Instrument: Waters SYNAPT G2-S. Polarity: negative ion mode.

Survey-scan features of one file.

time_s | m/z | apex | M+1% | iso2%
195 | 477.170 | 2.6e4 | 25 | -
195 | 345.115 | 8.9e3 | - | -
197 | 443.056 | 7.6e3 | 21 | -
197 | 433.108 | 6.4e3 | 23 | -
198 | 445.071 | 8.7e4 | 19 | 4
198 | 269.043 | 1.1e4 | 17 | -
198 | 467.053 | 7.3e3 | 24 | 6
200 | 265.117 | 2.1e4 | - | -
200 | 419.093 | 5.8e3 | - | -
200 | 322.093 | 5.1e3 | - | -
201 | 477.170 | 9.5e4 | 21 | 4
201 | 361.146 | 2.4e4 | - | -
201 | 683.114 | 7.1e3 | 30 | -
202 | 121.029 | 2.3e4 | 8 | -
202 | 237.038 | 7.6e3 | 13 | -
203 | 206.081 | 3.9e5 | 9 | 1
203 | 385.182 | 1.3e5 | 16 | -
203 | 435.147 | 1.3e4 | 25 | -
203 | 162.091 | 1.1e4 | - | -
203 | 295.079 | 9.8e3 | - | -
204 | 399.161 | 7.8e3 | 18 | -
204 | 433.202 | 6.6e3 | - | -
205 | 405.208 | 1.0e4 | 22 | -
205 | 461.065 | 6.9e3 | 21 | 6
205 | 773.380 | 4.9e3 | - | -
206 | 387.197 | 2.8e5 | 15 | 2
206 | 775.399 | 2.0e4 | 42 | 10
206 | 797.380 | 5.9e3 | 41 | -
206 | 455.184 | 5.0e3 | 17 | -
208 | 325.137 | 5.2e4 | 15 | 2
208 | 266.137 | 1.1e4 | - | -
209 | 449.102 | 2.9e4 | 20 | 4
209 | 273.074 | 8.5e3 | 14 | -
209 | 837.303 | 8.4e3 | - | -
211 | 201.112 | 6.3e3 | 9 | -
211 | 363.162 | 5.4e3 | 19 | -
212 | 445.072 | 3.7e4 | 20 | -
213 | 277.127 | 8.8e3 | 11 | -
214 | 447.087 | 1.2e5 | 19 | -
214 | 469.069 | 9.2e3 | 22 | 6
